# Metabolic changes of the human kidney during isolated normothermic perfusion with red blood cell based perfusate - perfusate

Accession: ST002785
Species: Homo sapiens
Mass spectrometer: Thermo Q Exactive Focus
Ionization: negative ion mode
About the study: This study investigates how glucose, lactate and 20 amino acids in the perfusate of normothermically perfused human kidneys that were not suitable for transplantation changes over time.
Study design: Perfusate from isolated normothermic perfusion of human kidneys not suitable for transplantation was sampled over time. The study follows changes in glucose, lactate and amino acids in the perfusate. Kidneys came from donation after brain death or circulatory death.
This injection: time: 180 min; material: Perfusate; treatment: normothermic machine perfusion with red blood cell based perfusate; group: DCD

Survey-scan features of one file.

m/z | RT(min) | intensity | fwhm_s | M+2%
252.039 | 2.01 | 3.1e4 | 11 | -
139.016 | 2.01 | 2.7e4 | 27 | -
121.944 | 2.01 | 1.8e5 | 21 | -
157.087 | 2.01 | 1.3e5 | 4 | -
187.097 | 2.01 | 9.3e4 | 2 | -
289.342 | 2.01 | 9.0e4 | 2 | -
338.961 | 2.01 | 8.5e4 | 2 | -
214.047 | 2.01 | 6.8e4 | 4 | -
187.028 | 2.01 | 5.9e4 | 2 | -
300.377 | 2.01 | 5.8e4 | 2 | -
131.974 | 2.01 | 4.9e4 | 2 | -
157.976 | 2.01 | 4.5e4 | 7 | -
202.960 | 2.01 | 3.8e4 | 12 | -
169.064 | 2.01 | 3.5e4 | 10 | -
152.048 | 2.01 | 3.2e4 | 10 | -
357.937 | 2.01 | 3.0e4 | 4 | -
160.061 | 2.01 | 3.0e4 | 40 | -
333.220 | 2.01 | 2.8e4 | 1 | -
297.243 | 2.02 | 1.7e5 | 3 | -
185.155 | 2.02 | 1.5e5 | 3 | -
143.071 | 2.02 | 1.2e5 | 3 | -
174.887 | 2.02 | 1.0e5 | 11 | -
326.048 | 2.02 | 9.4e4 | 11 | -
154.881 | 2.02 | 8.5e4 | 17 | -
404.014 | 2.02 | 7.7e4 | 10 | -
208.845 | 2.02 | 6.6e4 | 19 | -
173.082 | 2.02 | 5.8e4 | 3 | -
238.343 | 2.02 | 5.6e4 | 2 | -
152.939 | 2.02 | 5.3e4 | 9 | -
248.080 | 2.02 | 5.3e4 | 5 | -
302.066 | 2.02 | 4.3e4 | 10 | -
395.988 | 2.02 | 3.7e4 | 7 | -
222.315 | 2.02 | 3.5e4 | 2 | -
247.990 | 2.02 | 3.3e4 | 24 | -
235.915 | 2.02 | 3.2e4 | 17 | -
407.033 | 2.02 | 2.7e4 | 4 | -
96.922 | 2.03 | 2.1e5 | 14 | -
108.902 | 2.03 | 1.3e5 | 12 | -
210.842 | 2.03 | 9.8e4 | 18 | -
241.012 | 2.03 | 9.6e4 | 4 | -
110.899 | 2.03 | 8.6e4 | 13 | -
437.972 | 2.03 | 7.6e4 | 4 | -
439.969 | 2.03 | 7.1e4 | 9 | -
233.918 | 2.03 | 6.0e4 | 15 | -
384.007 | 2.03 | 5.6e4 | 5 | -
226.966 | 2.03 | 5.3e4 | 6 | -
231.921 | 2.03 | 4.8e4 | 18 | -
176.884 | 2.03 | 4.5e4 | 11 | -
212.839 | 2.03 | 4.1e4 | 19 | -
178.959 | 2.03 | 4.0e4 | 12 | -
243.009 | 2.03 | 3.6e4 | 4 | -
138.875 | 2.03 | 1.0e5 | 9 | -
228.963 | 2.03 | 5.9e4 | 7 | -
140.872 | 2.03 | 5.5e4 | 9 | -
299.259 | 2.03 | 4.7e4 | 4 | -
368.003 | 2.03 | 3.0e4 | 4 | -
145.051 | 2.04 | 9.0e4 | 4 | -
183.139 | 2.04 | 6.6e4 | 4 | -
163.040 | 2.04 | 5.1e4 | 4 | -
169.123 | 2.04 | 6.8e4 | 5 | -
217.144 | 2.05 | 6.2e4 | 3 | -
269.212 | 2.05 | 6.0e4 | 4 | -
271.228 | 2.05 | 5.8e4 | 4 | -
356.171 | 2.05 | 5.0e4 | 3 | -
171.831 | 2.05 | 4.4e4 | 21 | -
150.075 | 2.05 | 3.4e4 | 55 | -
448.089 | 2.05 | 3.2e4 | 4 | -
209.130 | 2.05 | 3.0e4 | 25 | -
140.919 | 2.05 | 2.9e4 | 6 | -
236.105 | 2.05 | 2.7e4 | 3 | -
577.483 | 2.05 | 2.7e4 | 6 | -
329.152 | 2.06 | 1.8e5 | 4 | 34
421.070 | 2.06 | 1.8e5 | 5 | 35
221.104 | 2.06 | 1.6e5 | 25 | -
135.093 | 2.06 | 6.5e4 | 55 | -
167.837 | 2.06 | 6.0e4 | 16 | -
155.108 | 2.06 | 4.6e4 | 7 | -
164.091 | 2.06 | 4.2e4 | 24 | -
191.108 | 2.06 | 3.8e4 | 8 | -
178.815 | 2.06 | 3.7e4 | 6 | -
333.131 | 2.06 | 3.2e4 | 13 | -
180.842 | 2.06 | 3.0e4 | 5 | -
203.129 | 2.06 | 2.8e4 | 5 | -
495.405 | 2.06 | 2.7e4 | 5 | -
447.348 | 2.06 | 2.7e4 | 11 | -
134.853 | 2.06 | 2.6e4 | 10 | -
193.108 | 2.06 | 1.2e5 | 4 | -
194.093 | 2.06 | 4.2e4 | 43 | -
155.866 | 2.06 | 3.9e4 | 13 | -
178.844 | 2.06 | 3.4e4 | 5 | -
185.045 | 2.06 | 2.7e4 | 4 | -
385.093 | 2.07 | 8.2e4 | 9 | -
199.134 | 2.07 | 2.9e4 | 9 | -
123.902 | 2.08 | 1.1e5 | 22 | -
595.494 | 2.08 | 9.7e4 | 7 | -
153.868 | 2.08 | 6.3e4 | 12 | -
235.120 | 2.08 | 4.5e4 | 24 | -
575.468 | 2.08 | 3.2e4 | 7 | -
488.969 | 2.08 | 3.2e4 | 4 | -
187.051 | 2.08 | 3.1e4 | 40 | -
434.991 | 2.08 | 2.9e4 | 4 | -
432.994 | 2.09 | 3.3e4 | 4 | -
136.877 | 2.09 | 1.0e5 | 9 | -
215.057 | 2.09 | 2.6e4 | 5 | -
226.018 | 2.10 | 1.1e5 | 5 | -
182.028 | 2.10 | 8.0e4 | 5 | -
345.054 | 2.10 | 7.6e4 | 6 | -
127.001 | 2.10 | 6.3e4 | 10 | -
150.002 | 2.10 | 6.0e4 | 8 | -
125.900 | 2.10 | 3.9e4 | 8 | -
127.076 | 2.10 | 2.7e4 | 19 | -
141.092 | 2.11 | 9.5e4 | 9 | -
185.118 | 2.11 | 5.0e4 | 19 | -
148.040 | 2.11 | 3.2e4 | 6 | -
593.478 | 2.11 | 6.5e4 | 8 | -
393.035 | 2.11 | 4.4e4 | 5 | -
141.924 | 2.11 | 3.7e4 | 22 | -
213.149 | 2.11 | 3.2e4 | 8 | -
275.090 | 2.11 | 3.2e4 | 6 | -
539.431 | 2.11 | 3.2e4 | 6 | -
447.135 | 2.11 | 3.1e4 | 4 | -
347.051 | 2.11 | 2.8e4 | 5 | -
169.834 | 2.12 | 7.9e4 | 26 | -
371.078 | 2.12 | 5.4e4 | 22 | -
266.804 | 2.12 | 4.3e4 | 17 | -
192.078 | 2.12 | 3.8e4 | 34 | -
222.040 | 2.12 | 3.7e4 | 17 | -
137.072 | 2.13 | 4.5e4 | 24 | -
163.076 | 2.13 | 3.0e4 | 38 | -
165.092 | 2.14 | 2.9e4 | 10 | -
192.911 | 2.14 | 8.7e4 | 24 | -
196.903 | 2.16 | 6.5e4 | 22 | -
125.900 | 2.16 | 3.2e4 | 6 | -
206.045 | 2.16 | 4.6e4 | 5 | -
162.934 | 2.16 | 3.7e4 | 26 | -
74.033 | 2.17 | 3.1e4 | 130 | -
136.863 | 2.20 | 1.6e5 | 72 | -
177.860 | 2.20 | 4.1e4 | 110 | -
279.960 | 2.21 | 3.9e4 | 26 | -
176.859 | 2.21 | 2.7e4 | 111 | -
173.118 | 2.22 | 4.2e4 | 38 | -
187.134 | 2.22 | 3.5e4 | 19 | -
204.942 | 2.22 | 3.4e4 | 19 | -
113.097 | 2.24 | 5.4e4 | 15 | -
136.898 | 2.25 | 3.2e4 | 2 | -
453.177 | 2.27 | 1.9e5 | 12 | -
116.080 | 2.27 | 4.5e4 | 18 | -
229.020 | 2.28 | 3.8e4 | 17 | -
204.976 | 2.31 | 5.1e4 | 16 | -
168.999 | 2.32 | 8.7e4 | 20 | -
197.031 | 2.39 | 3.4e4 | 26 | -
136.898 | 2.41 | 3.3e4 | 2 | -
202.051 | 2.53 | 2.9e4 | 18 | -
353.160 | 2.53 | 1.1e5 | 40 | -
389.137 | 2.53 | 3.6e4 | 21 | -
242.176 | 2.64 | 2.7e4 | 43 | -
160.106 | 2.67 | 3.4e4 | 48 | -
127.040 | 2.68 | 6.5e4 | 54 | -
135.045 | 2.68 | 3.4e4 | 61 | -
221.067 | 2.74 | 6.6e4 | 2 | -
151.061 | 2.84 | 1.3e5 | 30 | -
88.012 | 2.86 | 6.5e4 | 36 | -
267.073 | 2.90 | 3.3e4 | 24 | -
230.990 | 2.92 | 5.2e4 | 23 | -
152.048 | 2.92 | 2.8e4 | 101 | -
279.039 | 2.93 | 1.0e5 | 22 | -
174.861 | 2.93 | 3.2e4 | 110 | -
216.961 | 2.95 | 3.5e4 | 24 | -
136.899 | 2.98 | 3.1e4 | 2 | -
281.036 | 2.98 | 4.2e4 | 22 | -
239.021 | 2.99 | 2.6e4 | 22 | -
141.011 | 3.04 | 3.2e4 | 5 | -
136.899 | 3.07 | 3.5e4 | 3 | -
187.003 | 3.13 | 7.3e4 | 29 | -
384.482 | 3.15 | 3.0e4 | 32 | -
136.899 | 3.16 | 3.5e4 | 4 | -
189.000 | 3.17 | 2.8e4 | 23 | -
226.004 | 3.18 | 4.8e4 | 69 | -
944.504 | 3.18 | 3.1e4 | 9 | -
136.028 | 3.19 | 4.1e4 | 24 | -
173.001 | 3.19 | 2.8e4 | 92 | -
222.080 | 3.20 | 6.0e4 | 75 | -
152.023 | 3.20 | 4.3e4 | 24 | -
156.945 | 3.21 | 3.6e4 | 84 | -
236.096 | 3.21 | 3.3e4 | 71 | -
277.015 | 3.21 | 3.1e4 | 22 | -
127.026 | 3.21 | 1.2e5 | 37 | -
92.025 | 3.21 | 4.1e4 | 26 | -
279.012 | 3.21 | 3.2e4 | 23 | -
694.665 | 3.23 | 5.3e4 | 9 | -
596.495 | 3.23 | 2.6e4 | 10 | -
158.049 | 3.24 | 3.2e4 | 44 | -
943.505 | 3.24 | 2.6e4 | 5 | -
488.492 | 3.25 | 2.9e4 | 9 | -
202.928 | 3.26 | 5.3e4 | 103 | -
980.669 | 3.26 | 2.9e4 | 28 | -
837.336 | 3.26 | 5.1e4 | 26 | -
136.899 | 3.26 | 3.5e4 | 4 | -
437.486 | 3.26 | 2.8e4 | 23 | -
784.999 | 3.26 | 2.6e4 | 39 | -
250.976 | 3.27 | 1.2e5 | 33 | -
299.985 | 3.27 | 7.9e4 | 31 | -
222.010 | 3.27 | 6.4e4 | 75 | -
357.981 | 3.27 | 5.7e4 | 20 | -
489.491 | 3.27 | 4.1e4 | 21 | -
491.488 | 3.27 | 3.0e4 | 7 | -
248.080 | 3.27 | 3.0e4 | 12 | -
696.662 | 3.27 | 3.0e4 | 21 | -
200.931 | 3.27 | 1.1e5 | 105 | -
407.989 | 3.27 | 5.2e4 | 29 | -
281.054 | 3.27 | 4.0e4 | 29 | -
783.002 | 3.28 | 3.4e4 | 3 | -
944.503 | 3.29 | 2.6e4 | 14 | -
328.484 | 3.31 | 1.4e5 | 33 | -
330.481 | 3.31 | 1.4e5 | 36 | -
355.984 | 3.31 | 8.9e4 | 32 | -
500.322 | 3.31 | 5.2e4 | 4 | -
838.999 | 3.31 | 4.9e4 | 12 | -
461.990 | 3.31 | 4.7e4 | 29 | -
500.988 | 3.31 | 3.8e4 | 15 | -
944.005 | 3.32 | 3.5e4 | 16 | -
946.001 | 3.32 | 3.9e4 | 29 | -
141.973 | 3.33 | 3.2e4 | 40 | -
136.899 | 3.34 | 2.9e4 | 3 | -
198.934 | 3.34 | 8.3e4 | 101 | -
839.998 | 3.34 | 5.5e4 | 17 | -
496.993 | 3.34 | 3.9e4 | 15 | -
836.004 | 3.36 | 6.2e4 | 29 | -
695.996 | 3.36 | 4.1e4 | 18 | -
835.338 | 3.37 | 3.4e4 | 24 | -
303.979 | 3.38 | 1.3e5 | 32 | -
409.986 | 3.38 | 7.6e4 | 31 | -
252.973 | 3.38 | 4.3e4 | 31 | -
411.983 | 3.38 | 3.6e4 | 32 | -
99.926 | 3.38 | 2.9e4 | 29 | -
329.482 | 3.39 | 1.7e5 | 32 | -
91.967 | 3.39 | 1.7e5 | 44 | -
464.986 | 3.39 | 1.4e5 | 34 | -
460.992 | 3.39 | 1.4e5 | 32 | -
354.985 | 3.39 | 1.1e5 | 28 | -
331.480 | 3.39 | 7.9e4 | 32 | -
96.988 | 3.39 | 5.0e4 | 29 | -
291.209 | 3.39 | 4.4e4 | 80 | -
408.987 | 3.39 | 3.4e4 | 28 | -
943.005 | 3.39 | 2.9e4 | 21 | -
499.656 | 3.39 | 6.1e4 | 21 | -
127.943 | 3.40 | 2.3e5 | 42 | -
178.949 | 3.40 | 7.3e4 | 31 | -
176.952 | 3.40 | 5.1e4 | 36 | -
358.980 | 3.40 | 4.9e4 | 32 | -
836.670 | 3.40 | 4.4e4 | 21 | -
383.484 | 3.40 | 3.5e4 | 23 | -
286.912 | 3.40 | 3.0e4 | 69 | -
596.495 | 3.40 | 2.6e4 | 8 | -
169.007 | 3.41 | 8.1e4 | 84 | -
434.893 | 3.41 | 4.1e4 | 28 | -
319.241 | 3.41 | 3.9e4 | 81 | -
248.979 | 3.41 | 1.8e5 | 33 | -
258.921 | 3.41 | 6.6e4 | 37 | -
196.973 | 3.41 | 3.0e4 | 26 | -
436.487 | 3.42 | 4.0e4 | 20 | -
200.951 | 3.42 | 3.5e4 | 34 | -
435.489 | 3.42 | 3.2e4 | 22 | -
246.982 | 3.43 | 1.1e5 | 32 | -
513.995 | 3.43 | 3.2e4 | 28 | -
275.935 | 3.43 | 3.1e4 | 44 | -
278.938 | 3.43 | 5.1e4 | 43 | -
302.981 | 3.43 | 3.3e4 | 18 | -
326.487 | 3.43 | 2.6e4 | 12 | -
94.990 | 3.44 | 1.4e5 | 46 | -
458.995 | 3.44 | 4.3e4 | 29 | -
945.502 | 3.44 | 2.6e4 | 9 | -
426.988 | 3.44 | 3.2e4 | 18 | -
143.970 | 3.44 | 3.2e4 | 38 | -
693.334 | 3.44 | 3.0e4 | 9 | -
199.970 | 3.45 | 2.4e5 | 40 | -
462.989 | 3.45 | 2.0e5 | 32 | -
110.917 | 3.45 | 1.3e5 | 46 | -
466.984 | 3.45 | 6.5e4 | 31 | -
199.954 | 3.45 | 5.1e4 | 50 | -
356.915 | 3.45 | 4.2e4 | 38 | -
693.999 | 3.45 | 3.9e4 | 20 | -
839.333 | 3.45 | 3.4e4 | 28 | -
180.947 | 3.45 | 3.3e4 | 29 | -
428.319 | 3.45 | 2.8e4 | 17 | -
380.905 | 3.45 | 2.8e4 | 23 | -
838.667 | 3.46 | 4.9e4 | 22 | -
224.007 | 3.46 | 9.4e4 | 78 | -
332.478 | 3.47 | 3.6e4 | 31 | -
197.958 | 3.48 | 1.0e5 | 55 | -
498.325 | 3.48 | 6.6e4 | 22 | -
463.987 | 3.48 | 5.4e4 | 29 | -
353.987 | 3.48 | 3.8e4 | 15 | -
301.982 | 3.48 | 1.6e5 | 35 | -
312.908 | 3.48 | 1.3e5 | 48 | 42
276.931 | 3.48 | 1.1e5 | 45 | -
838.002 | 3.48 | 8.6e4 | 16 | -
327.485 | 3.48 | 8.0e4 | 30 | -
498.990 | 3.48 | 7.1e4 | 21 | -
515.993 | 3.48 | 5.7e4 | 31 | -
305.976 | 3.48 | 5.4e4 | 31 | -
517.989 | 3.48 | 5.3e4 | 31 | -
837.002 | 3.48 | 4.6e4 | 20 | -
382.485 | 3.48 | 3.8e4 | 23 | -
410.984 | 3.48 | 3.8e4 | 10 | -
490.489 | 3.48 | 3.5e4 | 28 | -
980.003 | 3.48 | 3.5e4 | 2 | -
381.487 | 3.48 | 2.7e4 | 28 | -
356.982 | 3.49 | 1.1e5 | 32 | -
695.330 | 3.49 | 4.5e4 | 24 | -
234.931 | 3.49 | 4.2e4 | 57 | -
311.912 | 3.49 | 3.1e4 | 38 | -
979.338 | 3.49 | 2.7e4 | 12 | -
141.011 | 3.49 | 2.8e4 | 26 | -
497.659 | 3.50 | 5.1e4 | 20 | -
551.994 | 3.50 | 2.6e4 | 6 | -
259.936 | 3.51 | 4.7e4 | 109 | -
329.922 | 3.54 | 1.0e5 | 55 | -
136.899 | 3.54 | 2.8e4 | 3 | -
257.939 | 3.56 | 1.3e5 | 121 | -
333.915 | 3.56 | 3.0e4 | 52 | -
180.859 | 3.61 | 5.2e4 | 112 | -
209.934 | 3.62 | 5.2e4 | 75 | -
332.915 | 3.63 | 1.6e5 | 65 | -
324.944 | 3.63 | 3.7e4 | 63 | -
225.024 | 3.63 | 3.4e4 | 37 | -
210.931 | 3.65 | 2.1e5 | 72 | -
163.840 | 3.65 | 2.3e5 | 40 | -
167.834 | 3.65 | 6.2e4 | 41 | -
178.859 | 3.65 | 3.5e4 | 112 | -
167.028 | 3.69 | 8.9e4 | 21 | -
280.938 | 3.69 | 7.0e4 | 56 | -
251.013 | 3.69 | 1.2e5 | 20 | -
168.832 | 3.69 | 1.0e5 | 38 | -
277.051 | 3.69 | 7.0e4 | 19 | -
119.986 | 3.69 | 3.0e4 | 60 | -
185.022 | 3.70 | 2.8e4 | 62 | -
222.968 | 3.70 | 2.3e5 | 83 | -
165.837 | 3.70 | 2.1e5 | 100 | -
254.939 | 3.70 | 1.8e5 | 67 | -
253.942 | 3.70 | 8.9e4 | 61 | -
186.002 | 3.70 | 6.6e4 | 30 | -
207.023 | 3.71 | 5.0e4 | 18 | -
211.977 | 3.71 | 4.3e4 | 24 | -
149.031 | 3.72 | 1.2e5 | 31 | -
204.942 | 3.72 | 4.5e4 | 22 | -
123.022 | 3.72 | 4.3e4 | 30 | -
183.934 | 3.72 | 3.5e4 | 29 | -
131.071 | 3.72 | 1.7e5 | 24 | -
251.945 | 3.72 | 1.1e5 | 65 | -
491.999 | 3.72 | 6.5e4 | 16 | -
175.965 | 3.72 | 6.5e4 | 28 | -
221.970 | 3.72 | 5.7e4 | 40 | -
239.913 | 3.73 | 7.6e4 | 29 | -
173.968 | 3.74 | 1.3e5 | 29 | -
316.890 | 3.74 | 1.2e5 | 29 | -
131.035 | 3.74 | 4.9e4 | 15 | -
279.960 | 3.75 | 5.9e4 | 30 | -
247.990 | 3.75 | 5.0e4 | 44 | -
237.008 | 3.75 | 4.8e4 | 31 | -
492.992 | 3.75 | 3.2e4 | 19 | -
277.060 | 3.75 | 1.4e5 | 38 | -
439.970 | 3.75 | 6.1e4 | 37 | -
202.961 | 3.75 | 4.0e4 | 53 | -
282.935 | 3.75 | 2.8e4 | 31 | -
184.005 | 3.76 | 9.3e4 | 31 | -
286.925 | 3.76 | 3.2e4 | 22 | -
176.961 | 3.77 | 2.1e5 | 28 | -
208.845 | 3.77 | 5.7e4 | 42 | -
154.881 | 3.77 | 5.3e4 | 47 | -
288.922 | 3.77 | 3.7e4 | 17 | -
152.884 | 3.78 | 1.4e5 | 50 | -
239.005 | 3.82 | 5.0e4 | 31 | -
210.842 | 3.82 | 6.6e4 | 39 | -
236.918 | 3.83 | 2.9e4 | 24 | -
97.965 | 3.85 | 5.5e4 | 34 | -
228.963 | 3.85 | 2.8e4 | 38 | -
297.064 | 3.86 | 3.3e4 | 21 | -
380.014 | 3.86 | 1.5e5 | 49 | -
201.983 | 3.86 | 1.0e5 | 31 | -
516.018 | 3.86 | 8.3e4 | 16 | -
268.801 | 3.86 | 7.7e4 | 33 | -
149.025 | 3.86 | 3.4e4 | 32 | -
317.890 | 3.86 | 2.8e4 | 23 | -
161.935 | 3.87 | 2.2e5 | 29 | -
237.916 | 3.87 | 1.2e5 | 24 | -
162.934 | 3.87 | 4.8e4 | 26 | -
270.798 | 3.87 | 4.5e4 | 33 | -
243.135 | 3.87 | 3.9e4 | 33 | -
315.894 | 3.87 | 3.4e4 | 26 | -
259.022 | 3.87 | 3.3e4 | 35 | -
134.047 | 3.87 | 2.9e4 | 35 | -
189.113 | 3.88 | 2.6e4 | 23 | -
217.030 | 3.89 | 4.6e4 | 38 | -
266.804 | 3.90 | 4.2e4 | 33 | -
240.910 | 3.90 | 3.1e4 | 15 | -
200.987 | 3.90 | 2.9e4 | 30 | -
333.040 | 3.91 | 1.0e5 | 23 | -
263.084 | 3.91 | 3.6e4 | 24 | -
265.039 | 3.91 | 4.4e4 | 28 | -
